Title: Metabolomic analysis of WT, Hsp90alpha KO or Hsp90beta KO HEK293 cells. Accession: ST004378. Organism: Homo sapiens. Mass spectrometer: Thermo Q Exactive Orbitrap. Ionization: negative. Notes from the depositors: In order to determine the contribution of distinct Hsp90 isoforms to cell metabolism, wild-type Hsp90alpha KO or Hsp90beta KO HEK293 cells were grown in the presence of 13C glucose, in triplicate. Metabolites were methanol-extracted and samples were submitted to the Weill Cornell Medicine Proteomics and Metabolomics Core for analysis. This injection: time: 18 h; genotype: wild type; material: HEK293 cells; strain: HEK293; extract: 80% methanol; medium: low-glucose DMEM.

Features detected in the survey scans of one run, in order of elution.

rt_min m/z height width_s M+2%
10.93 212.075 8.1e4 32 -
10.93 221.030 4.0e4 7 -
10.95 243.077 2.7e5 14 -
10.95 169.040 2.4e5 13 -
10.95 986.301 1.8e5 9 -
10.95 608.214 1.5e5 9 -
10.95 221.067 1.1e5 22 -
10.95 127.004 1.0e5 8 -
10.95 534.138 9.8e4 11 -
10.95 712.196 7.4e4 11 -
10.95 162.031 7.4e4 25 -
10.95 229.060 6.4e4 7 -
10.95 378.479 6.3e4 5 -
10.95 244.985 3.7e4 9 -
10.97 257.091 2.8e5 12 -
10.97 84.852 8.3e4 7 -
10.97 79.704 7.7e4 9 -
10.97 509.809 6.9e4 6 -
10.97 167.837 6.5e4 6 -
10.97 296.052 6.4e4 12 -
10.97 324.083 3.4e4 6 -
10.99 219.033 1.8e5 15 -
10.99 104.133 1.1e5 5 -
10.99 334.126 1.0e5 16 -
10.99 411.130 1.0e5 9 -
10.99 211.134 7.2e4 14 -
10.99 91.030 4.1e4 8 -
11.01 337.094 2.6e5 13 -
11.01 185.082 1.3e5 33 -
11.01 168.031 1.2e5 12 -
11.01 97.168 1.2e5 8 -
11.01 123.020 1.1e5 15 -
11.01 203.913 8.1e4 7 -
11.01 234.158 7.4e4 20 -
11.01 201.113 4.6e4 16 -
11.01 81.359 4.4e4 7 -
11.03 708.194 4.2e5 11 -
11.03 672.214 2.6e5 13 -
11.03 134.047 2.5e5 41 -
11.03 155.071 1.0e5 40 -
11.03 94.972 9.4e4 43 -
11.03 231.006 8.3e4 23 -
11.03 162.056 4.9e4 12 -
11.05 891.270 2.8e5 9 45
11.05 171.103 2.3e5 414 -
11.05 257.176 1.6e5 41 -
11.05 131.448 1.4e5 6 -
11.05 306.217 1.4e5 6 -
11.05 151.061 1.2e5 32 -
11.05 344.050 8.2e4 6 -
11.05 87.055 5.3e4 6 -
11.05 140.994 4.0e4 8 -
11.07 525.119 4.0e5 14 58
11.07 241.012 2.3e5 15 -
11.07 710.193 2.0e5 12 -
11.07 87.012 1.8e5 9 -
11.07 143.046 1.6e5 12 -
11.07 399.261 1.6e5 8 -
11.07 252.065 8.5e4 12 -
11.07 723.564 7.6e4 5 -
11.09 979.317 3.5e5 12 -
11.09 155.046 1.9e5 57 -
11.09 342.053 1.9e5 11 -
11.09 254.078 1.8e5 9 -
11.09 653.144 1.4e5 8 -
11.09 94.030 1.2e5 12 -
11.09 709.196 8.9e4 11 -
11.09 213.026 8.4e4 7 -
11.09 112.373 7.9e4 12 -
11.09 86.860 5.4e4 5 -
11.09 228.099 5.0e4 18 -
11.09 210.088 4.8e4 13 -
11.09 123.902 4.8e4 32 -
11.09 71.014 3.2e4 11 -
11.11 149.056 4.3e5 5 -
11.11 146.025 2.5e5 38 -
11.11 137.024 2.1e5 116 -
11.11 304.061 1.5e5 22 -
11.11 311.093 1.5e5 13 -
11.11 155.031 1.2e5 12 -
11.11 491.136 1.2e5 12 -
11.11 354.053 9.0e4 6 -
11.11 76.646 7.9e4 5 -
11.11 141.092 4.7e4 15 -
11.11 100.682 3.9e4 7 -
11.13 288.066 3.6e5 19 -
11.13 127.020 1.6e5 5 -
11.13 108.867 8.6e4 5 -
11.13 305.069 8.5e4 8 -
11.13 141.056 8.3e4 5 -
11.13 177.034 7.8e4 14 -
11.13 160.007 5.1e4 8 -
11.13 324.094 4.5e4 8 -
11.15 338.066 1.6e5 16 -
11.15 151.040 1.4e5 65 -
11.15 554.118 1.3e5 11 -
11.15 184.061 9.2e4 7 -
11.15 981.320 8.4e4 9 -
11.15 199.134 8.1e4 15 -
11.15 251.148 3.3e4 16 -
11.17 110.025 2.7e5 42 -
11.17 635.147 1.5e5 32 -
11.17 147.020 1.4e5 56 -
11.17 548.154 1.3e5 7 -
11.17 270.076 1.2e5 18 -
11.17 140.072 1.2e5 6 -
11.17 130.059 9.0e4 9 -
11.17 277.050 8.9e4 14 -
11.17 280.104 8.5e4 12 -
11.17 818.222 8.4e4 15 -
11.17 139.017 6.7e4 6 -
11.17 114.002 3.1e4 11 -
11.19 307.061 2.7e5 13 -
11.19 331.072 1.7e5 29 -
11.19 184.038 1.1e5 8 -
11.19 330.999 9.9e4 19 -
11.19 301.081 9.4e4 13 -
11.19 159.103 8.0e4 8 -
11.19 169.050 5.2e4 6 -
11.21 85.203 2.8e5 5 -
11.21 99.009 2.5e5 66 -
11.21 365.088 2.4e5 12 -
11.21 157.050 1.6e5 14 -
11.21 169.087 1.6e5 19 -
11.21 169.689 1.3e5 5 -
11.21 381.794 1.3e5 6 -
11.21 819.274 1.2e5 11 -
11.21 250.093 1.1e5 12 -
11.21 218.049 5.6e4 8 -
11.23 136.978 1.1e5 5 -
11.23 144.081 1.1e5 12 -
11.25 143.071 3.8e5 392 -
11.25 129.092 2.0e5 67 -
11.25 132.049 1.3e5 14 -
11.25 478.171 1.3e5 8 -
11.25 246.062 7.5e4 19 -
11.25 84.325 7.4e4 9 -
11.25 511.124 6.9e4 36 -
11.25 80.261 5.8e4 5 -
11.27 431.091 2.2e5 11 -
11.27 168.028 2.1e5 20 -
11.27 151.051 1.5e5 28 -
11.27 123.056 1.4e5 22 -
11.27 230.013 6.1e4 12 -
11.27 126.905 5.1e4 12 -
11.27 80.259 5.0e4 8 -
11.27 75.402 4.7e4 6 -
11.27 80.261 4.6e4 6 -
11.29 228.049 3.0e5 14 -
11.29 295.106 2.7e5 12 -
11.29 337.131 1.5e5 6 -
11.29 81.117 1.2e5 7 -
11.29 389.151 6.3e4 14 -
11.31 459.086 3.6e5 13 -
11.31 187.097 1.3e5 11 -
11.31 416.141 1.2e5 11 -
11.31 81.115 9.6e4 8 -
11.32 475.146 3.3e5 12 -
11.32 308.098 2.4e5 9 -
11.32 335.068 1.7e5 8 -
11.32 136.040 1.4e5 50 -
11.32 180.041 1.3e5 19 -
11.32 277.114 1.1e5 11 -
11.34 193.035 3.0e5 21 -
11.34 469.126 1.6e5 8 -
11.34 81.118 1.5e5 8 -
11.34 782.243 1.4e5 13 -
11.34 498.147 1.2e5 11 -
11.34 245.971 1.0e5 9 -
11.34 316.125 5.7e4 8 -
11.36 166.018 4.2e5 14 -
11.36 229.083 3.8e5 13 -
11.36 206.077 2.7e5 12 -
11.36 188.067 1.4e5 11 -
11.36 659.236 1.4e5 16 -
11.36 146.000 1.3e5 16 -
11.36 192.034 8.9e4 8 -
11.36 173.118 8.3e4 31 -
11.38 135.040 3.2e5 4 -
11.38 321.087 2.4e5 35 -
11.38 245.078 2.3e5 14 -
11.38 100.004 2.0e5 63 -
11.38 363.098 1.8e5 9 -
11.38 199.039 1.5e5 11 -
11.38 461.115 1.2e5 8 -
11.38 146.029 1.1e5 7 -
11.38 153.002 1.1e5 8 -
11.38 321.037 1.1e5 9 -
11.38 302.055 9.7e4 8 -
11.38 658.183 9.1e4 13 -
11.38 621.151 8.3e4 4 -
11.38 196.029 7.8e4 7 -
11.40 252.000 1.5e5 13 -
11.40 185.057 1.4e5 21 -
11.40 403.060 1.3e5 29 -
11.40 158.046 1.2e5 47 -
11.40 284.267 1.0e5 18 -
11.40 114.936 9.1e4 21 -
11.40 139.040 5.8e4 13 -
11.40 122.985 3.2e4 5 -
11.42 99.009 2.0e5 11 -
11.42 131.071 1.7e5 431 -
11.42 220.028 1.1e5 7 -
11.42 149.024 7.9e4 6 -
11.42 150.002 6.3e4 13 -
11.44 171.078 8.8e4 24 -
11.44 162.418 8.8e4 5 -
11.44 300.086 8.6e4 12 -
11.44 167.046 8.1e4 9 -
11.44 237.124 8.0e4 33 -
11.44 331.046 6.6e4 21 -
11.44 497.093 6.1e4 6 -
11.44 87.045 6.0e4 32 -
11.46 132.024 4.0e5 11 -
11.46 257.078 3.7e5 13 -
11.46 475.111 1.6e5 28 -
11.46 132.023 1.5e5 13 -
11.46 152.035 1.2e5 12 -
11.46 234.158 9.1e4 18 -
11.46 138.031 7.7e4 14 -
11.46 329.062 7.7e4 19 -
11.46 113.989 7.6e4 8 -
11.46 337.063 7.4e4 30 -
11.46 300.103 7.0e4 6 -
11.46 554.117 6.7e4 8 -
11.46 117.075 3.4e4 8 -
11.48 450.173 1.9e5 13 -
11.48 279.083 1.2e5 12 -
11.48 461.096 1.0e5 11 -
11.48 71.014 9.5e4 8 -
11.48 159.103 8.3e4 18 -
11.48 100.040 7.1e4 20 -
11.50 315.096 3.5e5 13 -
11.50 221.077 3.2e5 14 -
11.50 142.051 2.7e5 418 -
11.50 241.012 2.6e5 11 -
11.50 191.020 1.5e5 27 -
11.50 766.121 1.4e5 11 -
11.50 132.071 1.0e5 9 -
11.50 166.026 9.4e4 8 -
11.50 166.051 8.8e4 13 -
11.50 462.149 8.5e4 11 -
11.50 132.020 7.8e4 13 -
11.50 133.014 7.7e4 15 -
11.50 153.019 7.3e4 15 -
11.50 210.311 7.3e4 6 -
11.50 213.150 7.1e4 18 -
11.50 274.176 6.8e4 7 -
11.50 90.527 6.3e4 7 -
11.50 139.999 3.7e4 18 -
11.52 133.027 3.6e5 13 -
11.52 303.072 1.5e5 12 -
11.52 244.022 1.4e5 8 -
11.52 183.005 1.0e5 9 -
11.52 323.047 8.2e4 7 -
11.52 251.148 4.3e4 12 -
11.52 113.061 3.1e4 12 -
11.54 217.003 4.1e5 53 -
11.54 287.050 3.2e5 11 -
11.54 283.105 2.2e5 12 -
11.54 217.037 2.0e5 8 -
11.54 189.989 1.9e5 14 -
11.54 312.094 1.8e5 8 -
11.54 78.959 1.8e5 7 -
11.54 259.057 1.4e5 8 -
11.54 156.912 1.2e5 8 -
11.54 440.051 9.1e4 8 -
11.54 266.005 8.6e4 7 -
11.54 158.127 8.1e4 39 -
11.54 199.134 3.7e4 11 -
11.56 204.004 4.0e5 33 -
11.56 201.025 1.9e5 47 -
11.56 159.030 1.8e5 26 -
11.56 95.976 1.7e5 27 -
11.56 141.056 9.3e4 38 -
11.56 254.088 8.9e4 7 -
11.56 232.060 8.5e4 12 -
11.56 254.053 5.2e4 11 -
11.56 410.027 5.1e4 9 -
11.56 165.067 4.1e4 15 -
11.56 128.072 3.6e4 16 -
11.58 326.109 3.8e5 13 -
11.58 126.020 1.7e5 123 -
11.58 245.097 1.6e5 7 -
11.58 139.015 1.5e5 54 -
11.58 187.072 1.4e5 9 -
11.58 436.157 1.2e5 11 -
11.58 185.076 1.2e5 6 -
11.58 302.069 1.0e5 14 -
11.58 102.079 1.0e5 6 -
11.58 132.041 9.9e4 13 -
11.58 124.004 9.6e4 24 -
11.58 392.323 4.1e4 5 -
11.58 110.700 3.6e4 5 -
11.58 364.518 3.5e4 6 -
11.60 283.264 3.9e5 416 -
11.60 125.024 2.7e5 18 -
11.60 122.025 2.6e5 183 -
11.60 204.034 1.7e5 8 -
11.60 164.072 1.6e5 174 -
11.60 115.051 1.6e5 8 -
11.60 190.014 1.5e5 64 -
11.60 206.001 1.4e5 18 -
11.60 422.143 1.4e5 11 -
11.60 305.067 1.4e5 7 -
11.60 213.017 1.2e5 9 -
11.60 270.102 1.1e5 24 -
11.60 278.981 9.5e4 18 -
11.60 171.981 9.3e4 6 -
11.60 303.059 9.0e4 8 -
11.60 199.072 5.8e4 9 -
11.60 72.989 5.1e4 11 -
11.60 168.788 4.6e4 9 -
11.60 447.101 4.3e4 9 -
11.62 99.009 2.4e5 8 -
11.62 239.057 2.0e5 11 -
11.62 239.176 1.7e5 14 -
11.62 607.135 1.3e5 7 -
11.62 96.009 1.1e5 21 -
11.62 179.120 1.0e5 12 -
11.62 306.050 8.7e4 14 -
11.62 311.510 3.2e4 13 -
11.64 215.022 2.2e5 15 -
11.64 215.024 1.9e5 13 -
11.64 155.071 1.3e5 36 -
11.64 189.053 1.2e5 12 -
11.64 175.047 1.1e5 7 -
11.64 176.056 9.7e4 14 -
11.64 225.986 9.0e4 7 -
11.64 335.236 7.5e4 8 -
11.64 162.031 7.5e4 43 -
11.64 189.256 4.8e4 13 -
11.64 78.199 3.3e4 6 -
11.66 199.170 4.0e5 412 -
11.66 116.972 1.5e5 17 -
11.66 165.019 1.3e5 16 -
11.66 192.070 1.3e5 12 -
11.66 239.100 1.1e5 8 -
11.66 97.041 9.3e4 7 -
11.66 135.945 6.8e4 20 -
11.66 90.019 4.1e4 14 -
11.68 468.129 3.7e5 27 -
11.68 269.089 3.2e5 13 -
11.68 157.087 3.0e5 419 -
11.68 221.025 2.7e5 50 -
11.68 219.034 1.3e5 9 -
11.68 247.039 1.2e5 12 -
11.68 101.061 1.2e5 356 -
11.68 215.067 8.3e4 10 -
11.68 367.105 6.3e4 14 -
11.68 263.035 3.5e4 17 -
11.70 266.088 1.5e5 17 -
11.70 191.056 9.1e4 11 -
11.70 259.036 9.0e4 11 -
11.70 154.051 8.5e4 19 -
11.70 216.088 5.5e4 25 -
11.72 204.051 1.5e5 8 -
11.72 313.116 1.1e5 8 -
11.72 116.929 1.1e5 15 -
11.72 242.052 1.0e5 7 -
11.72 522.116 9.1e4 10 -
11.72 278.088 6.9e4 6 -
11.72 222.077 6.9e4 16 -
11.72 320.056 6.6e4 10 -
11.72 317.110 3.2e4 11 -
11.74 275.125 3.0e5 8 -
11.74 321.069 2.2e5 10 -
11.74 404.126 1.9e5 8 -
11.74 363.080 1.6e5 11 -
11.74 179.014 1.4e5 50 -
11.74 163.052 1.1e5 13 -
11.74 134.895 9.7e4 11 -
11.74 327.097 9.6e4 10 -
11.74 279.019 7.2e4 7 -
11.74 173.045 6.8e4 7 -
11.74 152.046 6.7e4 31 -
11.74 260.125 6.0e4 7 -
11.74 181.025 4.6e4 31 -
11.74 296.108 4.6e4 7 -
11.76 465.109 3.3e5 7 -
11.76 200.056 1.6e5 13 -
11.76 127.040 1.6e5 75 -
11.76 307.054 1.3e5 7 -
11.76 354.080 1.3e5 8 -
11.76 418.066 1.1e5 8 -
11.76 333.052 1.1e5 7 -
11.76 550.126 1.0e5 7 -
11.76 360.070 9.3e4 6 -
11.76 412.077 7.6e4 7 -
11.76 213.026 6.7e4 8 -
11.76 145.014 5.6e4 38 -
11.76 201.113 5.1e4 18 -
11.76 88.988 5.1e4 12 -
11.76 118.041 4.7e4 19 -
11.76 140.072 4.5e4 20 -
11.78 481.100 2.8e5 8 -
11.78 175.025 2.7e5 11 -
11.78 478.090 1.5e5 10 -
11.78 319.037 8.9e4 10 -
11.78 338.996 8.7e4 10 -
